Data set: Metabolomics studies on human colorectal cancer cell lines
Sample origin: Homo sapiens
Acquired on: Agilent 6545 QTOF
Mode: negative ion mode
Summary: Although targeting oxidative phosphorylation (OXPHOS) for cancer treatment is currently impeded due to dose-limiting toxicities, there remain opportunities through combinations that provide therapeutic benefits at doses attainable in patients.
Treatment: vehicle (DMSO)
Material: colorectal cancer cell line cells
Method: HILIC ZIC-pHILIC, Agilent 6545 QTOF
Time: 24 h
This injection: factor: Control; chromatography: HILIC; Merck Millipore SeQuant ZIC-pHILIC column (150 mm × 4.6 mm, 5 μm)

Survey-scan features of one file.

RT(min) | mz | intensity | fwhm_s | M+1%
29.52 | 396.887 | 3.7e3 | 5 | -
29.52 | 272.882 | 3.5e3 | 21 | -
29.52 | 608.104 | 3.4e3 | 26 | -
29.52 | 338.896 | 3.1e3 | 7 | -
29.52 | 472.943 | 2.9e3 | 44 | -
29.52 | 379.907 | 2.7e3 | 16 | -
29.52 | 77.970 | 2.6e3 | 8 | -
29.52 | 265.167 | 2.5e3 | 19 | -
29.52 | 358.879 | 2.5e3 | 22 | -
29.52 | 335.921 | 2.5e3 | 5 | -
29.52 | 486.135 | 2.4e3 | 10 | -
29.52 | 238.127 | 2.3e3 | 17 | -
29.52 | 327.183 | 2.3e3 | 28 | -
29.52 | 116.929 | 2.2e3 | 25 | -
29.52 | 334.544 | 2.2e3 | 5 | -
29.52 | 471.116 | 2.2e3 | 11 | -
29.52 | 485.877 | 2.2e3 | 6 | -
29.52 | 329.114 | 2.1e3 | 23 | -
29.52 | 288.995 | 2.0e3 | 9 | -
29.52 | 622.820 | 2.0e3 | 4 | -
29.52 | 388.891 | 2.0e3 | 4 | -
29.52 | 240.997 | 2.0e3 | 4 | -
29.53 | 344.041 | 8.1e3 | 60 | -
29.53 | 396.865 | 6.5e3 | 9 | 43
29.53 | 347.103 | 5.3e3 | 60 | -
29.53 | 605.017 | 3.3e3 | 10 | 48
29.53 | 474.841 | 2.8e3 | 6 | -
29.53 | 717.597 | 2.5e3 | 18 | -
29.53 | 439.898 | 2.3e3 | 7 | -
29.53 | 137.940 | 2.3e3 | 16 | -
29.53 | 442.869 | 2.1e3 | 11 | -
29.55 | 527.067 | 6.4e3 | 13 | -
29.55 | 297.173 | 5.5e3 | 47 | -
29.55 | 326.207 | 3.0e3 | 31 | -
29.55 | 121.044 | 2.8e3 | 76 | -
29.55 | 617.162 | 2.2e3 | 23 | -
29.55 | 294.134 | 2.2e3 | 7 | -
29.55 | 313.170 | 2.0e3 | 7 | -
29.55 | 298.155 | 1.9e3 | 12 | -
29.56 | 250.994 | 2.7e3 | 8 | -
29.56 | 500.150 | 2.6e3 | 10 | -
29.56 | 472.117 | 2.5e3 | 53 | -
29.56 | 451.102 | 2.5e3 | 11 | -
29.56 | 355.097 | 2.3e3 | 5 | -
29.56 | 280.903 | 1.9e3 | 16 | -
29.57 | 373.103 | 2.4e3 | 12 | -
29.57 | 480.972 | 2.1e3 | 6 | -
29.57 | 88.988 | 2.1e3 | 24 | -
29.58 | 247.456 | 7.2e3 | 18 | -
29.58 | 394.996 | 4.8e3 | 9 | -
29.58 | 630.013 | 2.1e3 | 11 | -
29.59 | 397.084 | 6.0e3 | 25 | -
29.59 | 608.096 | 2.5e3 | 7 | -
29.60 | 787.181 | 4.6e3 | 85 | -
29.60 | 268.993 | 2.8e3 | 90 | -
29.62 | 434.123 | 4.2e3 | 9 | -
29.62 | 257.927 | 2.4e3 | 5 | -
29.62 | 172.988 | 2.2e3 | 20 | -
29.64 | 708.098 | 2.2e3 | 11 | -
29.65 | 240.998 | 2.1e3 | 14 | -
29.67 | 694.957 | 3.9e3 | 135 | -
29.67 | 380.926 | 2.1e3 | 10 | -
29.68 | 308.150 | 2.4e3 | 9 | -
29.69 | 254.001 | 2.0e3 | 14 | -
29.71 | 544.990 | 4.8e3 | 6 | -
29.73 | 326.050 | 2.3e3 | 6 | -
29.74 | 1171.978 | 2.0e3 | 124 | -
29.75 | 268.011 | 5.1e3 | 7 | -
29.75 | 635.074 | 1.9e3 | 14 | -
29.77 | 616.067 | 2.1e3 | 9 | -
29.78 | 394.997 | 6.6e3 | 10 | -
29.79 | 265.167 | 2.2e3 | 11 | -
29.80 | 594.962 | 5.7e3 | 128 | -
29.82 | 744.952 | 3.9e3 | 129 | -
29.83 | 560.899 | 4.4e3 | 9 | -
29.83 | 172.974 | 2.7e3 | 9 | -
29.83 | 256.236 | 2.2e3 | 15 | -
29.83 | 373.104 | 2.0e3 | 14 | -
29.84 | 247.451 | 5.9e3 | 6 | -
29.85 | 634.102 | 1.9e3 | 6 | -
29.87 | 308.150 | 2.1e3 | 10 | -
29.89 | 326.051 | 2.1e3 | 7 | -
29.91 | 241.000 | 2.2e3 | 8 | -
29.92 | 388.991 | 1.9e3 | 15 | -
29.96 | 418.099 | 5.6e3 | 17 | -
29.96 | 239.159 | 2.7e3 | 35 | -
29.96 | 293.197 | 2.0e3 | 11 | -
29.97 | 394.997 | 7.2e3 | 10 | -
29.97 | 380.999 | 3.7e3 | 46 | -
30.00 | 298.913 | 2.1e3 | 14 | -
30.01 | 444.997 | 8.2e3 | 11 | -
30.02 | 336.921 | 2.2e3 | 9 | -
30.02 | 256.237 | 2.0e3 | 7 | -
30.04 | 527.069 | 2.3e3 | 16 | -
30.05 | 251.049 | 2.2e3 | 11 | -
30.06 | 265.168 | 2.0e3 | 9 | -
30.07 | 268.009 | 5.8e3 | 125 | -
30.07 | 172.989 | 2.0e3 | 7 | -
30.09 | 436.111 | 5.9e3 | 7 | -
30.09 | 508.060 | 2.0e3 | 3 | -
30.12 | 93.035 | 2.3e3 | 16 | -
30.14 | 594.988 | 3.0e3 | 5 | -
30.14 | 588.956 | 2.3e3 | 31 | -
30.14 | 438.988 | 2.0e3 | 9 | -
30.14 | 312.192 | 2.0e3 | 14 | -
30.14 | 280.903 | 2.0e3 | 11 | -
30.15 | 240.998 | 2.4e3 | 32 | -
30.16 | 416.111 | 3.0e3 | 6 | -
30.16 | 347.125 | 2.0e3 | 5 | -
30.18 | 257.930 | 2.2e3 | 6 | -
30.19 | 164.003 | 2.3e3 | 12 | -
30.20 | 166.070 | 2.0e3 | 34 | -
30.21 | 257.925 | 2.3e3 | 6 | -
30.24 | 634.101 | 2.0e3 | 6 | -
30.26 | 269.013 | 2.2e3 | 23 | -
30.27 | 247.455 | 5.6e3 | 8 | -
30.28 | 132.938 | 4.5e3 | 18 | -
30.28 | 581.959 | 2.3e3 | 60 | -
30.29 | 605.110 | 3.3e3 | 86 | 52
30.29 | 364.915 | 3.0e3 | 17 | -
30.30 | 288.995 | 9.2e3 | 5 | -
30.30 | 338.993 | 8.9e3 | 4 | -
30.30 | 238.996 | 5.2e3 | 5 | -
30.30 | 480.969 | 4.3e3 | 56 | -
30.30 | 116.930 | 4.2e3 | 6 | -
30.30 | 188.982 | 3.7e3 | 3 | -
30.30 | 234.956 | 3.5e3 | 15 | -
30.30 | 99.926 | 3.3e3 | 12 | -
30.30 | 268.163 | 3.2e3 | 4 | -
30.30 | 92.996 | 2.9e3 | 3 | -
30.31 | 144.060 | 9.2e3 | 4 | -
30.31 | 388.991 | 8.7e3 | 4 | -
30.31 | 131.006 | 8.6e3 | 4 | -
30.31 | 295.003 | 7.9e3 | 5 | -
30.31 | 100.934 | 7.1e3 | 16 | -
30.31 | 688.950 | 6.6e3 | 5 | -
30.31 | 194.922 | 6.5e3 | 5 | -
30.31 | 245.003 | 6.4e3 | 5 | -
30.31 | 170.997 | 5.9e3 | 6 | -
30.31 | 430.973 | 5.7e3 | 44 | -
30.31 | 93.035 | 5.5e3 | 4 | -
30.31 | 223.188 | 5.5e3 | 5 | -
30.31 | 195.005 | 5.2e3 | 5 | -
30.31 | 267.179 | 5.0e3 | 5 | -
30.31 | 171.013 | 3.4e3 | 5 | -
30.31 | 100.946 | 3.3e3 | 24 | -
30.31 | 430.996 | 2.8e3 | 47 | -
30.31 | 242.981 | 2.6e3 | 30 | -
30.31 | 96.961 | 2.6e3 | 8 | -
30.31 | 530.966 | 2.5e3 | 6 | -
30.31 | 93.047 | 2.5e3 | 6 | -
30.31 | 422.970 | 2.4e3 | 3 | -
30.31 | 480.994 | 2.4e3 | 13 | -
30.31 | 390.984 | 2.3e3 | 3 | -
30.31 | 195.906 | 2.3e3 | 3 | -
30.32 | 172.990 | 5.4e3 | 7 | -
30.32 | 339.925 | 4.7e3 | 73 | -
30.32 | 272.883 | 3.6e3 | 5 | -
30.32 | 250.976 | 3.4e3 | 31 | -
30.32 | 294.134 | 2.8e3 | 50 | -
30.32 | 264.161 | 2.7e3 | 16 | -
30.32 | 322.976 | 2.6e3 | 5 | -
30.32 | 139.999 | 2.5e3 | 20 | -
30.32 | 210.900 | 2.2e3 | 4 | -
30.32 | 391.116 | 2.0e3 | 16 | -
30.32 | 497.168 | 2.0e3 | 3 | -
30.33 | 132.923 | 9.0e3 | 13 | -
30.33 | 339.221 | 7.2e3 | 50 | -
30.33 | 265.152 | 6.1e3 | 10 | -
30.33 | 518.851 | 5.7e3 | 7 | 43
30.33 | 364.893 | 5.6e3 | 18 | -
30.33 | 291.161 | 5.3e3 | 9 | -
30.33 | 297.173 | 5.2e3 | 7 | -
30.33 | 380.999 | 4.8e3 | 9 | -
30.33 | 342.025 | 4.3e3 | 102 | -
30.33 | 835.154 | 4.3e3 | 93 | 58
30.33 | 588.853 | 4.0e3 | 16 | 53
30.33 | 648.025 | 4.0e3 | 20 | -
30.33 | 340.203 | 3.7e3 | 9 | -
30.33 | 391.093 | 3.7e3 | 80 | -
30.33 | 608.106 | 3.5e3 | 26 | -
30.33 | 347.125 | 3.2e3 | 16 | -
30.33 | 630.015 | 2.6e3 | 9 | -
30.33 | 154.962 | 2.5e3 | 8 | -
30.33 | 207.012 | 2.4e3 | 5 | -
30.33 | 109.942 | 2.3e3 | 5 | -
30.33 | 635.074 | 2.2e3 | 35 | -
30.33 | 508.066 | 2.2e3 | 5 | -
30.33 | 293.197 | 2.1e3 | 11 | -
30.33 | 606.857 | 2.1e3 | 10 | -
30.33 | 235.026 | 2.0e3 | 18 | -
30.33 | 381.066 | 2.0e3 | 4 | -
30.35 | 135.945 | 9.1e3 | 9 | -
30.35 | 380.906 | 8.7e3 | 11 | 32
30.35 | 95.981 | 8.5e3 | 9 | -
30.35 | 396.865 | 7.5e3 | 7 | 36
30.35 | 485.133 | 7.1e3 | 8 | 37
30.35 | 96.979 | 6.9e3 | 10 | -
30.35 | 190.031 | 6.8e3 | 135 | -
30.35 | 499.150 | 6.2e3 | 9 | 41
